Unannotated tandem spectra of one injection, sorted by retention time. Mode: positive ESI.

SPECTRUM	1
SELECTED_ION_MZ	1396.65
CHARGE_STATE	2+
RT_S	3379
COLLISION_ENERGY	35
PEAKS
1972.929: 100.0, 1991.698: 47.6, 1840.768: 37.5, 1957.983: 32.0,
1933.749: 29.6, 1835.856: 23.6, 1993.002: 21.5, 1979.529: 20.8,
1955.311: 20.4, 1863.781: 16.9, 1914.456: 13.7, 1866.428: 12.9,
1996.996: 12.6, 1935.885: 12.1
END

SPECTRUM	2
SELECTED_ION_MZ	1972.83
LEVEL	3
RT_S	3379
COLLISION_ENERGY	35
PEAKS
1920.807: 100.0, 1950.900: 68.0, 1934.971: 58.2, 1925.448: 39.7,
1965.575: 37.4, 1929.232: 24.1, 1936.857: 22.2, 1926.309: 19.3,
1933.801: 15.4, 1902.011: 12.2, 1956.575: 12.2, 1896.050: 11.0,
1918.632: 10.4, 1932.876: 10.0
END

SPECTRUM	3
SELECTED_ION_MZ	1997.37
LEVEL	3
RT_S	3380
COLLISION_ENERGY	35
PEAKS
1968.597: 100.0, 1965.916: 45.0, 1986.713: 43.9, 1836.197: 36.9,
1959.803: 36.9, 1949.073: 36.2, 1994.119: 33.4, 1941.451: 32.2,
1994.892: 21.8, 1991.274: 21.4, 1946.007: 21.0, 1979.314: 20.3,
1972.499: 19.3, 1907.785: 15.2
END

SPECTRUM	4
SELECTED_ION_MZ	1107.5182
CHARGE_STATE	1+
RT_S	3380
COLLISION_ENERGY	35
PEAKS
1089.396: 100.0, 958.434: 93.8, 976.303: 32.7, 957.829: 10.0,
701.214: 10.0, 932.114: 9.6, 719.324: 7.1, 605.169: 6.8,
570.061: 6.6, 930.323: 6.1, 948.332: 4.8, 588.426: 4.4,
587.692: 3.7, 401.093: 3.7
END

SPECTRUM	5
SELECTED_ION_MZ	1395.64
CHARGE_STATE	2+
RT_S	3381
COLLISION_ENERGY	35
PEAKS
1980.426: 100.0, 1990.179: 30.4, 1985.705: 18.2, 1934.568: 15.0,
1986.882: 13.5, 1951.073: 9.4, 1981.535: 9.4, 1987.951: 9.2,
1882.709: 9.0, 1996.854: 5.6, 1816.382: 5.2, 1995.395: 3.5,
1975.191: 3.4, 1901.213: 3.4
END

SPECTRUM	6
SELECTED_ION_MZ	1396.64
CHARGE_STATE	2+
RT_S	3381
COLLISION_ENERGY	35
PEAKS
1951.773: 100.0, 1974.839: 37.9, 1928.490: 25.1, 1976.012: 23.0,
1962.600: 21.1, 1991.626: 15.1, 1981.998: 13.0, 1964.809: 9.9,
1915.759: 6.0, 1980.019: 3.9, 1954.143: 3.9, 1960.575: 3.7,
1937.242: 3.5, 1924.995: 3.1
END

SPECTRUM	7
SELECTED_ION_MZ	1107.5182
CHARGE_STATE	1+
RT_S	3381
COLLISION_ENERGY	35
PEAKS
958.322: 100.0, 1089.463: 84.7, 976.276: 36.5, 959.387: 22.1,
1090.497: 21.9, 736.033: 10.0, 719.128: 9.5, 948.328: 8.9,
930.347: 8.8, 932.372: 7.1, 588.258: 7.0, 977.313: 6.3,
605.064: 6.3, 570.359: 6.1
END

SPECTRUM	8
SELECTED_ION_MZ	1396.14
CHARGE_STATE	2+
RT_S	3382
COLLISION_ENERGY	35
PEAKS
1991.534: 100.0, 1986.145: 96.1, 1965.616: 74.4, 1938.045: 57.1,
1952.204: 43.0, 1996.147: 24.8, 1963.965: 23.1, 1988.640: 20.2,
1871.998: 17.0, 1917.098: 14.0, 1974.195: 12.8, 1860.708: 12.0,
1967.890: 11.2, 1898.929: 10.8
END

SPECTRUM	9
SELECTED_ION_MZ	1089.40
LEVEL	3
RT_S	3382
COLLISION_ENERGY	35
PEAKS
958.527: 100.0, 1061.390: 91.9, 670.278: 65.1, 1071.662: 57.8,
570.508: 52.1, 930.413: 44.3, 559.146: 33.0, 1072.476: 33.0,
799.311: 31.6, 673.543: 26.0, 701.453: 22.8, 761.797: 21.7,
948.282: 21.7, 790.062: 16.5
END

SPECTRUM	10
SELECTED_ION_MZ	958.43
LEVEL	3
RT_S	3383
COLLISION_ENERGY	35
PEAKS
930.304: 100.0, 912.949: 47.2, 818.326: 44.3, 667.158: 36.3,
790.247: 22.7, 542.233: 20.1, 587.443: 19.9, 689.007: 19.7,
650.154: 17.1, 772.345: 15.1, 914.278: 12.2, 374.388: 10.9,
940.586: 10.4, 886.495: 9.4
END

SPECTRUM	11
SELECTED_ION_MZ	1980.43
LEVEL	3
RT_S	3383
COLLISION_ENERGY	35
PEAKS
1922.992: 100.0, 1959.689: 45.7, 1978.568: 37.9, 1897.695: 36.2,
1955.455: 30.4, 1893.760: 21.0, 1963.067: 21.0, 1866.027: 20.1,
1975.556: 11.9, 1924.740: 10.9, 1946.479: 6.4, 1957.194: 4.9,
1944.240: 4.3, 1976.315: 3.9
END

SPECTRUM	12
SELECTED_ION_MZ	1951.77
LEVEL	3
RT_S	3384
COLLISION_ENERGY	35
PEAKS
1927.719: 100.0, 1933.535: 98.7, 1940.991: 82.5, 1892.818: 69.0,
1944.470: 58.2, 1876.946: 51.4, 1920.051: 50.0, 1914.064: 35.4,
1797.320: 28.3, 1678.380: 21.6, 1903.762: 21.3, 1874.199: 20.7,
1880.668: 19.1, 1823.602: 16.8
END

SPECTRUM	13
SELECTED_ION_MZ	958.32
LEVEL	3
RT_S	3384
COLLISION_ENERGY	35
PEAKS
930.302: 100.0, 913.251: 60.3, 667.323: 49.0, 818.116: 41.7,
542.262: 31.3, 789.782: 23.8, 940.500: 19.3, 777.381: 18.8,
643.281: 18.8, 795.393: 18.3, 587.337: 16.8, 661.071: 16.2,
570.220: 14.3, 684.171: 12.8
END

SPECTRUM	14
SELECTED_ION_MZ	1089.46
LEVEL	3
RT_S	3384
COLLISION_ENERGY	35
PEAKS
958.466: 100.0, 930.379: 54.9, 701.495: 39.9, 976.289: 26.9,
570.276: 22.4, 902.572: 12.6, 542.323: 11.6, 587.461: 10.9,
881.525: 10.2, 718.541: 8.6, 595.524: 8.6, 1061.595: 7.8,
459.302: 6.6, 959.151: 6.3
END

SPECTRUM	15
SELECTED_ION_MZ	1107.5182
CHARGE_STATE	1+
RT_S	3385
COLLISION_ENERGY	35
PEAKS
1089.424: 100.0, 958.356: 65.7, 976.461: 17.9, 588.064: 10.8,
930.134: 8.2, 948.245: 7.8, 586.949: 7.6, 401.315: 6.0,
1079.295: 5.0, 719.300: 4.7, 592.542: 4.3, 1006.458: 4.1,
685.619: 3.8, 899.480: 3.8
END

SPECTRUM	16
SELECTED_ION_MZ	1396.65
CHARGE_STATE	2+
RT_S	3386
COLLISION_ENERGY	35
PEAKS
1901.300: 100.0, 1990.531: 77.7, 1993.082: 18.8, 1921.893: 13.9,
1849.280: 10.0, 1987.892: 7.9, 1999.591: 7.6, 1952.032: 7.2,
1994.076: 7.1, 1906.914: 7.0, 1946.666: 6.2, 1969.116: 5.7,
1984.909: 5.4, 1971.584: 4.7
END

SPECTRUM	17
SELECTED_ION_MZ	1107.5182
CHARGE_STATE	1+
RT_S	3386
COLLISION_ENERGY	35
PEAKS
1089.410: 100.0, 958.388: 92.5, 1090.486: 47.6, 976.359: 35.3,
959.411: 33.7, 932.274: 13.9, 977.381: 12.6, 948.310: 12.1,
588.334: 10.3, 587.306: 8.2, 701.342: 8.2, 736.227: 6.7,
931.215: 5.5, 560.158: 4.9
END

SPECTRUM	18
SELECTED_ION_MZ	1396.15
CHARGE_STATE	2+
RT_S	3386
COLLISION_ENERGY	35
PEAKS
1979.866: 100.0, 1934.761: 48.4, 1993.014: 48.0, 1978.153: 21.9,
1983.494: 21.9, 1975.930: 19.6, 1892.020: 14.0, 1982.791: 13.1,
1994.012: 11.5, 1923.843: 9.1, 1818.204: 8.7, 1901.547: 6.8,
1909.098: 6.7, 1931.318: 6.6
END

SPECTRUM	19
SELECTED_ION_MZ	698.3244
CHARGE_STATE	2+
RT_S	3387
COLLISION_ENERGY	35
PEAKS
613.226: 100.0, 669.550: 78.6, 1069.343: 76.7, 422.745: 59.5,
653.501: 40.2, 523.504: 29.1, 1128.723: 27.4, 334.439: 24.3,
667.140: 24.0, 667.799: 22.7, 427.288: 17.7
END

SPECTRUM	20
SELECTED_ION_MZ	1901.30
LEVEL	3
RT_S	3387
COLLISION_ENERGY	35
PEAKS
1891.359: 100.0, 1851.589: 55.9, 1860.238: 42.6, 1775.877: 36.3,
1833.995: 31.9, 1855.316: 28.6, 1886.033: 25.6, 1884.181: 24.6,
1895.662: 23.1, 1899.061: 22.2, 1887.336: 21.4, 1845.264: 20.9,
1812.642: 18.2, 1823.398: 17.5
END

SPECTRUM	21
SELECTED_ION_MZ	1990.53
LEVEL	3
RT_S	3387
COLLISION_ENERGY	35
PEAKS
1968.697: 100.0, 1973.479: 53.0, 1988.519: 43.3, 1987.777: 26.0,
1927.614: 22.0, 1982.923: 18.6, 1928.858: 18.4, 1953.204: 18.3,
1867.100: 16.5, 1896.818: 15.9, 1948.082: 9.7, 1906.483: 8.5,
1944.745: 8.2, 1977.554: 7.5
END

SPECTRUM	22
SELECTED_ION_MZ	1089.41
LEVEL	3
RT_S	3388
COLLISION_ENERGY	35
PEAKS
958.412: 100.0, 930.351: 37.9, 1071.455: 35.7, 570.414: 34.4,
701.340: 30.3, 881.658: 12.3, 542.404: 11.5, 718.376: 10.4,
673.305: 10.0, 683.183: 8.9, 588.185: 8.8, 667.601: 7.6,
750.351: 6.0, 722.590: 5.2
END

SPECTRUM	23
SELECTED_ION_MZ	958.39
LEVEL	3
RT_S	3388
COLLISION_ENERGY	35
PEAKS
930.268: 100.0, 913.164: 42.4, 818.257: 40.2, 667.340: 26.9,
542.085: 20.2, 689.148: 17.7, 655.230: 11.8, 750.157: 9.9,
790.383: 9.4, 795.024: 8.6, 498.217: 8.3, 805.948: 7.5,
525.515: 7.2, 767.141: 6.3
END

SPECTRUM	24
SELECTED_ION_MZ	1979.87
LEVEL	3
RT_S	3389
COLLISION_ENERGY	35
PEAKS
1972.489: 100.0, 1975.144: 90.2, 1976.427: 46.4, 1937.301: 39.3,
1943.550: 29.2, 1965.738: 23.9, 1931.211: 22.0, 1865.800: 15.3,
1955.490: 13.6, 1886.631: 9.9, 1938.783: 8.4, 1946.437: 7.9,
1950.935: 7.7, 1910.842: 6.8
END

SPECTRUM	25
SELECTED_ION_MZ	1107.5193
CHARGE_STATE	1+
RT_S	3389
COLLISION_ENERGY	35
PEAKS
958.365: 100.0, 1089.499: 91.8, 976.297: 24.9, 930.359: 15.4,
948.387: 9.5, 719.339: 8.4, 570.306: 7.0, 931.964: 6.1,
588.086: 4.8, 604.611: 4.8, 818.368: 4.8, 1079.399: 4.4,
1088.876: 4.4, 736.309: 4.3
END

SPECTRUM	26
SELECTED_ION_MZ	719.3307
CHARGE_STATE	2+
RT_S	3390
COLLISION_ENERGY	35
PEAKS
630.780: 100.0, 517.671: 70.6, 509.061: 68.4, 438.751: 62.6,
672.429: 56.4, 557.223: 55.0, 498.231: 53.4, 629.444: 45.9,
628.281: 45.4, 583.256: 43.8, 621.427: 42.4, 542.436: 39.9,
1017.797: 39.4, 558.312: 38.0
END

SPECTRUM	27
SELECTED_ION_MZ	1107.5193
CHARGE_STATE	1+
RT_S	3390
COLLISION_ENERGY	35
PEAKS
958.260: 100.0, 1089.443: 95.2, 959.405: 45.6, 1090.400: 28.8,
976.211: 22.9, 977.333: 13.1, 736.220: 11.3, 932.351: 10.4,
587.294: 7.9, 588.160: 7.9, 701.116: 7.5, 719.164: 7.5,
605.242: 7.2, 948.323: 6.9
END

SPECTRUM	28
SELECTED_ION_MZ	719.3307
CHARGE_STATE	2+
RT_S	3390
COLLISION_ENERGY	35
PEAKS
701.539: 100.0, 622.425: 96.8, 809.618: 69.1, 875.197: 64.3,
469.370: 62.7, 588.416: 55.7, 1017.585: 53.4, 637.552: 47.7,
459.866: 44.9, 498.364: 42.7, 632.362: 42.5, 638.420: 39.1,
982.207: 38.6, 390.444: 36.7
END

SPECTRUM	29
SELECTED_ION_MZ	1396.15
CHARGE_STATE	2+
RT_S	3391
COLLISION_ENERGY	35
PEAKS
1952.191: 100.0, 1992.252: 99.7, 1961.051: 68.6, 1984.364: 55.4,
1867.536: 45.0, 1941.205: 42.9, 1985.571: 40.9, 1881.498: 27.0,
1961.797: 25.4, 1989.272: 25.4, 1932.471: 21.9, 1979.821: 21.6,
1897.986: 21.4, 1988.541: 20.9
END

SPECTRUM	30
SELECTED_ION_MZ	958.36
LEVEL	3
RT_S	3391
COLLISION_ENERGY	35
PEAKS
930.355: 100.0, 667.619: 41.6, 542.131: 34.3, 913.031: 29.6,
545.066: 17.7, 689.340: 17.5, 940.350: 15.4, 731.478: 11.1,
644.373: 10.2, 569.934: 10.1, 818.290: 9.1, 667.009: 9.0,
372.273: 8.7, 913.646: 8.7
END

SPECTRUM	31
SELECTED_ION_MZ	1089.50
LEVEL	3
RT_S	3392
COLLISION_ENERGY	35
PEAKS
958.387: 100.0, 930.395: 52.0, 1071.324: 31.5, 701.264: 25.9,
1061.619: 24.0, 881.038: 22.0, 570.234: 18.8, 962.498: 18.7,
1043.483: 17.8, 718.701: 17.6, 542.115: 13.9, 881.722: 13.5,
976.323: 11.9, 829.906: 10.7
END

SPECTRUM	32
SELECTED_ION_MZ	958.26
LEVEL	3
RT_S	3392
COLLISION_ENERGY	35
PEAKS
930.375: 100.0, 913.214: 44.6, 818.438: 28.9, 667.485: 23.3,
689.212: 16.0, 401.103: 15.1, 806.243: 8.8, 801.616: 8.3,
643.091: 7.5, 541.993: 7.0, 655.742: 6.5, 650.226: 6.5,
684.647: 6.4, 767.152: 6.2
END

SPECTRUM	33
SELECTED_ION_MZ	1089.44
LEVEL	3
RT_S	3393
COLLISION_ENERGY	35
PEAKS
958.489: 100.0, 701.314: 63.0, 930.528: 48.3, 1071.445: 41.3,
1061.515: 25.1, 570.045: 23.4, 1044.668: 17.0, 926.586: 14.6,
881.755: 13.2, 1045.655: 12.9, 617.288: 10.0, 718.191: 9.6,
655.323: 9.3, 853.207: 8.6
END

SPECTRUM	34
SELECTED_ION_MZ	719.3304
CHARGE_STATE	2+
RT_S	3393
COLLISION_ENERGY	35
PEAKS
621.160: 100.0, 691.025: 84.4, 458.737: 52.2, 573.312: 44.0,
422.135: 38.5, 561.278: 36.1, 460.507: 33.6, 1016.664: 33.3,
469.228: 32.1, 909.696: 26.7, 558.128: 25.4, 507.078: 24.3,
556.531: 23.8, 559.075: 23.7
END

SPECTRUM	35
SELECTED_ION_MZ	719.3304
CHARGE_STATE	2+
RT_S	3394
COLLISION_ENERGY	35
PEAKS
997.515: 100.0, 621.883: 77.1, 631.685: 65.9, 1106.978: 56.5,
459.818: 49.4, 806.466: 46.2, 558.287: 39.0, 700.842: 37.9,
829.098: 37.5, 516.220: 37.4, 664.114: 36.0, 953.377: 29.7,
975.450: 29.2, 693.940: 28.2
END

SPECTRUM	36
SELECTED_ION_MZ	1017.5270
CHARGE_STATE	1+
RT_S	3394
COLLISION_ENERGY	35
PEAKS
981.380: 100.0, 655.523: 93.0, 594.297: 89.8
END

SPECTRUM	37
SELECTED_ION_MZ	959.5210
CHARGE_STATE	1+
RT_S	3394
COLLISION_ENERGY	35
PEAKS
914.783: 100.0, 938.895: 84.5, 651.194: 75.3, 667.631: 72.6,
915.465: 62.8, 499.547: 59.1, 498.368: 58.9, 579.584: 44.8,
536.618: 44.7, 952.832: 30.9, 937.473: 29.8, 587.213: 23.6,
931.483: 18.7, 276.921: 16.2
END

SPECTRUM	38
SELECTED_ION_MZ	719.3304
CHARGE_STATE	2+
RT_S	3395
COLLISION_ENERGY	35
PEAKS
787.178: 100.0, 631.419: 38.7, 622.560: 32.3, 702.527: 30.2,
701.285: 29.1, 648.936: 28.3, 468.458: 21.7, 423.404: 20.4,
806.919: 20.2, 639.435: 19.9, 884.863: 17.0, 1094.408: 16.7,
776.567: 15.9, 588.191: 15.1
END

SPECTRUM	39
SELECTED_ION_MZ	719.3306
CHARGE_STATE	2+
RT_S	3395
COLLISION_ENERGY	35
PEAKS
621.979: 100.0, 1016.366: 98.3, 904.906: 81.5, 628.953: 73.5,
1110.169: 67.6, 538.372: 62.1, 481.172: 52.4, 468.268: 46.9,
1051.519: 40.2, 943.626: 36.6, 979.333: 34.2, 627.190: 33.2,
700.594: 29.4, 658.538: 26.5
END

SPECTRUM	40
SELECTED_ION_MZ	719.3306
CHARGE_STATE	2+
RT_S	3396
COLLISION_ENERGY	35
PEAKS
928.480: 100.0, 481.616: 95.6, 647.734: 91.0, 517.912: 88.3,
541.237: 73.7, 1017.441: 70.2, 904.176: 69.8, 422.495: 66.7,
1018.238: 65.2, 588.242: 64.5, 702.485: 62.7, 459.732: 60.4,
631.441: 57.1, 525.343: 54.9
END

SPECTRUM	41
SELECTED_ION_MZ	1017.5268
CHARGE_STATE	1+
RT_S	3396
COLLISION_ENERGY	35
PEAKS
769.575: 100.0, 897.751: 69.6
END

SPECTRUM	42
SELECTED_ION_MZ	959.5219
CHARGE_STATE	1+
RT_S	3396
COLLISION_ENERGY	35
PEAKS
866.410: 100.0, 812.176: 68.2, 457.945: 59.1, 698.461: 44.3,
797.565: 36.7, 725.839: 21.2, 684.377: 21.1, 708.976: 17.9,
423.297: 17.6, 813.179: 14.8, 474.365: 14.8, 543.107: 11.7,
914.456: 10.6, 931.547: 9.5
END

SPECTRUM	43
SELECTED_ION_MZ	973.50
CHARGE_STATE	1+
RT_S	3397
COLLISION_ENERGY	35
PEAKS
613.378: 100.0, 574.029: 53.5, 595.251: 50.5, 419.417: 37.3,
631.394: 34.7, 437.490: 30.0, 421.692: 25.2, 455.290: 21.8,
630.693: 8.7, 861.507: 8.7
END

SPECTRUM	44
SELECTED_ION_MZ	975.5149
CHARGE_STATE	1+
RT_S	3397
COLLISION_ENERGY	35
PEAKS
614.141: 100.0, 615.431: 66.2, 456.397: 43.3, 632.144: 43.2,
934.769: 41.6, 595.946: 21.8, 633.150: 21.3, 631.204: 18.1,
439.280: 17.5, 922.713: 16.9, 437.192: 15.6, 457.219: 15.3,
915.724: 15.1, 455.180: 13.9
END

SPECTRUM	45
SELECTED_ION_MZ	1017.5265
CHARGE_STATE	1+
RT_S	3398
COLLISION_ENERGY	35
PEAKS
356.683: 100.0, 584.567: 26.3, 740.548: 17.1, 830.428: 15.8,
497.353: 11.9
END

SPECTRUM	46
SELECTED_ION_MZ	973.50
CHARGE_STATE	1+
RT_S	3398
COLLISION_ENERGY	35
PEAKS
595.352: 100.0, 912.500: 56.3, 613.437: 55.4, 455.496: 54.8,
853.676: 46.0, 437.240: 44.4, 811.285: 42.3, 630.759: 27.2,
937.457: 22.4, 827.381: 21.8, 339.221: 18.4, 391.687: 14.3,
631.397: 13.8, 664.775: 13.5
END

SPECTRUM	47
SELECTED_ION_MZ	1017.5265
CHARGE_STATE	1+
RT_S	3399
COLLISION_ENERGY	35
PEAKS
929.386: 100.0, 889.364: 79.9, 873.677: 29.0
END

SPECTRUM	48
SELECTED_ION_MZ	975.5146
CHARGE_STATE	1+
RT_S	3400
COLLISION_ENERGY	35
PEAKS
614.382: 100.0, 596.234: 53.6, 456.434: 52.3, 812.097: 47.7,
632.487: 45.3, 457.475: 39.7, 436.721: 36.8, 615.362: 32.4,
905.325: 25.3, 963.501: 24.0, 455.301: 21.7, 503.401: 16.6,
613.166: 16.0, 957.472: 14.5
END

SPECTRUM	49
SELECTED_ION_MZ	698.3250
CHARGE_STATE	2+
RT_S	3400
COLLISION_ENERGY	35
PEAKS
450.214: 100.0, 573.468: 58.0, 449.274: 54.2, 679.318: 34.0,
680.435: 31.0, 805.662: 27.9, 452.305: 26.0, 908.228: 18.8,
649.443: 16.1, 677.028: 15.4, 1057.496: 14.6, 653.522: 11.3,
651.219: 10.9, 689.365: 10.1
END

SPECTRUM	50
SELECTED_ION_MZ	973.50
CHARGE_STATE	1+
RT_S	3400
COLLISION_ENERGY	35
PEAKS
613.281: 100.0, 953.491: 64.7, 437.284: 60.9, 455.343: 58.0,
595.364: 55.7, 811.074: 51.7, 884.774: 47.6, 957.985: 39.8,
631.127: 24.8, 648.600: 23.6, 419.449: 23.5, 929.347: 18.8,
955.679: 12.3, 937.423: 12.3
END

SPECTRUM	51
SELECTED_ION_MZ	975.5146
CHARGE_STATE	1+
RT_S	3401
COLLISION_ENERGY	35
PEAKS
813.348: 100.0, 961.832: 76.7, 457.230: 61.2, 616.543: 46.5,
439.382: 43.4, 421.436: 41.7, 597.367: 40.1, 614.379: 26.1,
320.956: 23.0, 615.457: 22.1, 458.487: 22.1, 633.807: 21.9,
805.717: 20.8, 632.909: 19.5
END

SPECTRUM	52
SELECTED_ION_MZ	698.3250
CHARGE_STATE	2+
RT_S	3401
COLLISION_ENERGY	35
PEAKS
450.277: 100.0, 671.122: 86.6, 680.531: 80.2, 449.304: 57.2,
226.764: 52.3, 795.646: 46.8, 356.766: 44.5, 1071.641: 42.5,
538.598: 41.0, 590.275: 40.4, 977.327: 36.2, 612.869: 33.5,
189.717: 29.2, 535.702: 18.6
END

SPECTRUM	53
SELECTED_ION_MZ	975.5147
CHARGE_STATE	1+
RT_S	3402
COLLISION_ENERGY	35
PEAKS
614.433: 100.0, 632.163: 86.6, 455.174: 85.4, 613.774: 77.1,
437.226: 67.2, 456.376: 66.6, 812.068: 66.1, 596.257: 62.2,
615.209: 52.4, 438.386: 37.3, 612.883: 28.1, 419.229: 27.7,
650.154: 25.1, 474.203: 24.1
END

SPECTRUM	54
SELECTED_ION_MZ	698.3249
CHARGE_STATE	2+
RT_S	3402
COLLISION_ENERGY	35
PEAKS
450.303: 100.0, 615.838: 14.0, 681.588: 11.9, 665.934: 9.7,
461.708: 8.8, 688.846: 8.8, 574.183: 7.0, 655.618: 6.9,
611.760: 6.8, 530.822: 5.7, 1172.509: 5.0, 372.025: 5.0,
449.151: 4.9, 575.543: 4.2
END

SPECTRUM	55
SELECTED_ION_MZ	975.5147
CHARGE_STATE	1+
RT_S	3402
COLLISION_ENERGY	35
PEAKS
868.103: 100.0, 894.677: 99.5, 817.992: 74.8, 813.988: 74.7,
633.803: 70.2, 473.417: 58.7, 458.474: 58.0, 616.446: 53.5,
596.439: 49.0, 439.227: 46.9, 614.773: 40.0, 457.362: 28.9,
579.206: 20.8, 615.534: 17.8
END

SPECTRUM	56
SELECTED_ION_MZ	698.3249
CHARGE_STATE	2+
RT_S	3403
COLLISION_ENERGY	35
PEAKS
450.352: 100.0, 654.320: 48.0, 449.322: 41.4, 746.234: 36.8,
680.229: 22.3, 637.185: 21.2, 617.458: 20.7, 200.031: 15.3,
670.943: 12.9, 612.402: 12.5, 886.630: 12.1, 451.383: 12.0,
623.286: 10.8, 367.355: 10.0
END

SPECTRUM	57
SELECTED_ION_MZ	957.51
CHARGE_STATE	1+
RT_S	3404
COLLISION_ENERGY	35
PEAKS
636.994: 100.0, 848.951: 79.7, 650.398: 63.6, 811.299: 60.2,
577.379: 49.0, 628.132: 33.4
END

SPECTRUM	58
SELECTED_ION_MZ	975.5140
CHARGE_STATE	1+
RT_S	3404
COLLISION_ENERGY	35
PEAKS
615.230: 100.0, 633.574: 56.9, 598.045: 52.4, 475.867: 43.5,
458.348: 36.9, 438.019: 36.1, 795.527: 33.8, 616.481: 33.7,
289.182: 32.0, 846.501: 31.7, 814.221: 31.4, 439.277: 29.6,
320.726: 27.4, 813.548: 26.7
END

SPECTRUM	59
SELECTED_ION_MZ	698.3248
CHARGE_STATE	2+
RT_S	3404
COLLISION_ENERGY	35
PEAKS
245.223: 100.0, 536.421: 80.2, 295.136: 72.1, 651.622: 71.1,
437.300: 60.1, 251.079: 52.9, 1213.132: 52.1, 941.557: 49.0,
449.088: 36.4
END

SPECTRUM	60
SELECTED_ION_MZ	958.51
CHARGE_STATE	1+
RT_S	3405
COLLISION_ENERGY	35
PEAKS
906.373: 100.0, 859.454: 35.9, 473.525: 26.7, 613.712: 22.3,
487.276: 19.6, 740.982: 14.3, 661.529: 11.7, 614.360: 10.7,
761.494: 10.7, 952.129: 10.5, 532.893: 7.7
END

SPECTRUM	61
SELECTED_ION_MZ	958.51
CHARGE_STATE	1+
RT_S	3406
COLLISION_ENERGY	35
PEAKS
456.922: 100.0, 649.261: 90.6, 913.671: 73.8, 793.976: 52.7,
801.141: 49.9, 891.086: 37.4
END

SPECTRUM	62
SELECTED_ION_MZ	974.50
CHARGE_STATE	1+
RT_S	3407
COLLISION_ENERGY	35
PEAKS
595.030: 100.0, 811.414: 91.9, 437.217: 71.7, 287.168: 60.2,
596.415: 45.7, 438.262: 34.7, 903.332: 34.7, 812.299: 34.5,
945.561: 31.1, 456.119: 27.4, 930.763: 21.5, 928.644: 19.4,
614.446: 14.4, 911.884: 12.4
END

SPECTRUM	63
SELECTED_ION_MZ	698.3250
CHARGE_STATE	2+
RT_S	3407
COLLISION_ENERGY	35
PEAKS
680.108: 100.0, 788.502: 79.8, 450.577: 52.6, 387.693: 47.1,
905.474: 42.2, 991.113: 25.7, 617.623: 23.3, 334.248: 21.2,
574.406: 20.4, 975.293: 19.1, 403.055: 17.2, 662.771: 16.9,
526.043: 16.9, 206.875: 16.6
END

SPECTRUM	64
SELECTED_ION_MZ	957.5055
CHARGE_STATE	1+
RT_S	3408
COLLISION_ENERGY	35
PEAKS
928.659: 100.0, 898.649: 76.5, 341.136: 60.4, 872.388: 49.9,
438.145: 42.5, 898.040: 40.0, 452.303: 38.2, 558.936: 22.6,
525.275: 22.4
END

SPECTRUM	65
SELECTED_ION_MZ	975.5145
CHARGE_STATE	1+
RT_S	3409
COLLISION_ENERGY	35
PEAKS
423.374: 100.0, 831.825: 89.3, 815.202: 87.9, 848.324: 77.1,
933.819: 73.7, 335.291: 66.6, 507.440: 64.8, 572.110: 59.9,
617.462: 59.4, 930.410: 54.7, 788.018: 41.0, 457.413: 36.3,
328.368: 33.8, 584.059: 33.3
END

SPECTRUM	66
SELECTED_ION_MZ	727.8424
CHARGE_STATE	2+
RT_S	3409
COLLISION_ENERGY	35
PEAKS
702.670: 100.0, 646.636: 44.8, 565.302: 44.7, 974.661: 35.7,
975.463: 32.8, 644.758: 30.0, 289.129: 29.8, 855.994: 26.9,
638.198: 26.0, 936.432: 25.3, 652.717: 24.6, 687.815: 22.7,
836.559: 22.1, 691.418: 21.5
END

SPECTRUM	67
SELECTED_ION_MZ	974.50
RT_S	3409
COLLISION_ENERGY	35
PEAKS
437.230: 100.0, 928.526: 85.6, 596.231: 51.8, 438.181: 50.9,
682.655: 33.4, 614.596: 27.7, 958.062: 23.4, 403.133: 10.2,
379.328: 7.9, 578.357: 7.8, 942.534: 5.9
END

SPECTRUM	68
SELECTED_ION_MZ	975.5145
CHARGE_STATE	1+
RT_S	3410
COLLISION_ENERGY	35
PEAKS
627.919: 100.0, 813.419: 98.7, 815.150: 72.4, 458.713: 48.2,
617.060: 39.8, 634.435: 35.6, 426.462: 32.6, 597.605: 23.1,
580.392: 14.9, 652.449: 11.8
END

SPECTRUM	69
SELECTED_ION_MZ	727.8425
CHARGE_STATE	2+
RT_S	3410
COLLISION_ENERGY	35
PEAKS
794.970: 100.0, 468.730: 76.1, 975.007: 75.8, 462.788: 31.5,
459.767: 25.7, 421.551: 24.6, 935.818: 21.9, 954.099: 21.2,
709.371: 18.3, 291.096: 17.5, 438.839: 17.3, 789.421: 15.1,
547.693: 14.2, 528.400: 14.0
END

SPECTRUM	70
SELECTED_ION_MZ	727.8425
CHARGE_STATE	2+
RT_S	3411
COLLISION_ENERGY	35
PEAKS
975.162: 100.0, 646.431: 58.3, 1130.064: 28.9, 547.787: 23.2,
468.767: 20.6, 459.650: 18.1, 936.222: 15.1, 565.560: 14.1,
288.841: 13.9, 813.127: 13.8, 463.157: 12.4, 709.470: 8.0,
654.618: 7.9, 545.969: 7.8
END

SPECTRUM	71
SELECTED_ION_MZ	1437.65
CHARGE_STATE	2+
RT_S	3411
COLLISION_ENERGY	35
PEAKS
1932.102: 100.0, 1996.317: 85.3, 1994.559: 29.5, 1936.793: 22.1,
1998.640: 21.9, 1926.515: 16.5, 1987.995: 16.2, 1957.008: 14.8,
1985.901: 12.1, 1990.974: 10.7, 1966.180: 9.0, 1958.570: 8.9,
1897.231: 8.3, 1967.634: 7.2
END

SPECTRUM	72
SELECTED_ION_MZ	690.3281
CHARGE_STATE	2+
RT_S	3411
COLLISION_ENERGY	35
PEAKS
654.353: 100.0, 451.096: 80.2, 527.231: 62.0, 504.286: 46.4,
1011.399: 44.5, 528.138: 33.3, 507.944: 18.3, 658.403: 18.3,
655.112: 16.8
END

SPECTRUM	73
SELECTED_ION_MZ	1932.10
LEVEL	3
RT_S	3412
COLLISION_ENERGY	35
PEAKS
1922.359: 100.0, 1886.573: 75.2, 1909.653: 49.0, 1877.189: 29.9,
1876.202: 21.9, 1898.632: 19.9, 1928.911: 14.1, 1918.138: 12.8,
1806.406: 11.7, 1850.463: 11.5, 1926.638: 10.6, 1912.785: 9.1,
1899.317: 6.5, 1860.189: 6.2
END

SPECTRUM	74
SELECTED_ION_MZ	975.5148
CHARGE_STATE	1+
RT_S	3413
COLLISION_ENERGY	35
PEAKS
616.874: 100.0, 501.737: 70.4, 428.289: 68.5, 814.916: 52.4,
440.080: 25.6, 458.430: 23.7, 667.268: 22.4, 632.389: 22.3,
472.332: 15.5
END

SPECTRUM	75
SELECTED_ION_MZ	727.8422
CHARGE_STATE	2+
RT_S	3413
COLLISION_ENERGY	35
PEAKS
766.909: 100.0, 565.308: 86.4, 975.369: 76.7, 813.532: 71.4,
450.417: 47.0, 908.889: 46.0, 645.934: 45.8, 709.369: 42.4,
211.160: 37.2, 947.836: 28.4, 298.199: 26.0, 666.692: 19.2,
288.714: 19.1, 468.639: 17.8
END

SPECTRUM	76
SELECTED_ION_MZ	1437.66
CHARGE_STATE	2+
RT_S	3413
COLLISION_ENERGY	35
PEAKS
1990.983: 100.0, 1973.538: 89.1, 1972.500: 77.2, 1982.690: 66.5,
1980.688: 55.4, 1938.044: 49.3, 1988.053: 37.3, 1836.984: 37.2,
1971.305: 34.9, 1998.226: 34.9, 1861.164: 33.7, 1910.385: 32.4,
1949.222: 30.0, 1964.035: 28.6
END

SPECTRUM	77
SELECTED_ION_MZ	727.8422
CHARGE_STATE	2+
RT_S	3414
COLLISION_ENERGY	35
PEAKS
975.324: 100.0, 468.751: 37.6, 646.668: 33.6, 1130.045: 21.9,
556.551: 19.7, 288.930: 18.2, 547.625: 17.5, 974.697: 14.4,
813.171: 13.3, 459.757: 8.5, 954.128: 7.7, 565.510: 7.3,
462.980: 6.4, 458.781: 5.8
END

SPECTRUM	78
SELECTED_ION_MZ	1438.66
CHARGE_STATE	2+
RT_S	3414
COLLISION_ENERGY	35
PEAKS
1962.892: 100.0, 1941.092: 70.8, 1913.257: 55.7, 1968.243: 52.4,
1951.779: 49.6, 1986.900: 45.4, 1992.515: 33.3, 1958.145: 25.1,
1965.247: 19.7, 1996.955: 16.9, 1999.498: 16.4, 1983.321: 15.4,
1978.674: 14.6, 1910.495: 12.4
END

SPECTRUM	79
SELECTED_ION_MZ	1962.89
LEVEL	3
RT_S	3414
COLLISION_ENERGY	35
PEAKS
1902.689: 100.0, 1952.980: 93.9, 1918.081: 41.1, 1936.675: 23.1,
1938.086: 20.1, 1883.105: 16.4, 1820.767: 15.9, 1943.001: 13.5,
1954.262: 12.7, 1910.503: 12.0, 1958.198: 10.4, 1922.959: 8.5,
1892.510: 8.3, 1815.255: 8.0
END

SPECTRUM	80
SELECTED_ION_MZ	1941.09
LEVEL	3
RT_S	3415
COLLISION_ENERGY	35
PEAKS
1812.007: 100.0, 1891.459: 52.1, 1862.892: 39.0, 1909.971: 31.4,
1844.978: 30.7, 1924.008: 27.8, 1933.277: 22.1, 1899.822: 19.3,
1851.960: 18.8, 1835.890: 18.3, 1932.491: 12.0, 1920.667: 10.8,
1866.381: 10.2, 1868.998: 9.6
END

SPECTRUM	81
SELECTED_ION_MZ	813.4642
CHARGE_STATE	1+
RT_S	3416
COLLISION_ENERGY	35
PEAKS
615.274: 100.0, 457.303: 97.1, 597.293: 73.0, 439.239: 62.6,
632.830: 34.8, 421.400: 22.8, 579.242: 14.2, 403.435: 12.4,
474.746: 5.9, 473.428: 4.6, 455.382: 4.0, 456.189: 3.6,
327.243: 3.5, 427.449: 3.3
END

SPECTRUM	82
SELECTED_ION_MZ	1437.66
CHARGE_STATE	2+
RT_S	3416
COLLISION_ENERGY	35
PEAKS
1999.591: 100.0, 1989.576: 81.7, 1966.300: 59.7, 1961.033: 48.0,
1997.776: 45.6, 1954.826: 41.5, 1952.496: 39.9, 1988.929: 34.9,
1837.186: 34.3, 1938.149: 28.4, 1990.764: 25.5, 1867.812: 22.8,
1994.060: 18.4, 1987.423: 18.1
END

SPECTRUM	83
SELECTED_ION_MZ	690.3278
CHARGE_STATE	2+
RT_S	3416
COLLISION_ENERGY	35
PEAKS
255.994: 100.0, 741.550: 64.2, 472.678: 50.0, 440.909: 48.5,
658.482: 48.2, 803.897: 47.2, 654.558: 44.1, 672.104: 31.8,
413.394: 26.6, 744.848: 24.5, 511.796: 19.6
END

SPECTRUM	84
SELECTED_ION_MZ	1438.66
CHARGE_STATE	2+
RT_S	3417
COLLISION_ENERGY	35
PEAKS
1998.668: 100.0, 1994.321: 46.0, 1981.197: 37.1, 1980.484: 36.2,
1971.201: 30.1, 1944.328: 18.6, 1964.712: 15.3, 1941.065: 13.5,
1942.238: 13.0, 1914.505: 12.0, 1897.520: 11.8, 1845.216: 11.7,
1890.246: 9.3, 1991.604: 8.8
END

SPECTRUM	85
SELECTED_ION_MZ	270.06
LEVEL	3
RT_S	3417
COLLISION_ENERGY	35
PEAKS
242.053: 100.0, 151.976: 8.3, 241.239: 5.8, 213.983: 5.3,
253.141: 5.1, 196.038: 3.2, 123.912: 3.1, 224.267: 3.0
END

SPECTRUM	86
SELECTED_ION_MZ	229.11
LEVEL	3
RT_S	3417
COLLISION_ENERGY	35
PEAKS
197.149: 100.0, 169.077: 57.0, 211.194: 18.0, 213.984: 11.6,
187.083: 5.1, 168.068: 3.9, 195.998: 3.8, 197.942: 2.5
END

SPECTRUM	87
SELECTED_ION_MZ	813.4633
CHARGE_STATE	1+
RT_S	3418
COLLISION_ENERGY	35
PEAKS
457.392: 100.0, 615.286: 82.3, 597.492: 72.5, 439.406: 62.8,
421.359: 47.4, 633.010: 31.6, 596.885: 27.7, 579.463: 25.7,
614.676: 16.9, 650.860: 9.5, 456.348: 9.2, 795.071: 7.1,
381.192: 6.6, 363.390: 5.5
END

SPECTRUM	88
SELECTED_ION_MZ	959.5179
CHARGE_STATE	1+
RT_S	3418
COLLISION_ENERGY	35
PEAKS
615.010: 100.0, 485.583: 88.1, 441.326: 63.6, 439.521: 51.5,
657.391: 41.7, 667.024: 29.8, 579.516: 27.2, 578.428: 24.9,
813.484: 22.5, 597.187: 21.2, 633.243: 17.5, 457.405: 12.9,
599.242: 11.5, 653.904: 10.2
END

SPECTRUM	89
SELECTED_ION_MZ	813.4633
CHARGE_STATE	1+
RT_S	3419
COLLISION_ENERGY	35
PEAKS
615.267: 100.0, 597.317: 82.1, 457.272: 80.1, 439.346: 72.6,
421.296: 35.5, 633.165: 31.1, 616.326: 25.0, 458.289: 24.0,
598.449: 20.9, 422.326: 18.2, 579.304: 18.1, 440.486: 14.1,
403.477: 9.2, 580.462: 9.2
END

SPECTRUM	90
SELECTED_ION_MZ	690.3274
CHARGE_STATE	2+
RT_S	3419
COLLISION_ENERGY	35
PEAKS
654.100: 100.0, 672.476: 71.0, 492.058: 70.6, 670.950: 64.8,
629.529: 61.3, 811.152: 56.0, 655.080: 53.2, 394.343: 45.8,
652.958: 32.6, 441.741: 30.6, 423.124: 28.9, 1323.658: 20.8,
576.024: 19.6, 345.415: 19.6
END

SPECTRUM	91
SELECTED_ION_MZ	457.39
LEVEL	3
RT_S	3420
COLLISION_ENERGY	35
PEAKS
439.395: 100.0, 421.437: 24.5, 427.381: 10.1, 207.110: 7.9,
363.286: 6.9, 245.155: 4.5, 297.241: 4.0, 409.504: 4.0,
233.103: 3.7, 147.371: 3.4, 329.496: 2.5, 381.749: 2.5,
173.085: 2.2
END

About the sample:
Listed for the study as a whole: food metagenome, blank sample
Acquired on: LTQ-FT (Thermo Fisher Scientific)
Sample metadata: organism: food metagenome; food: Tofu
Data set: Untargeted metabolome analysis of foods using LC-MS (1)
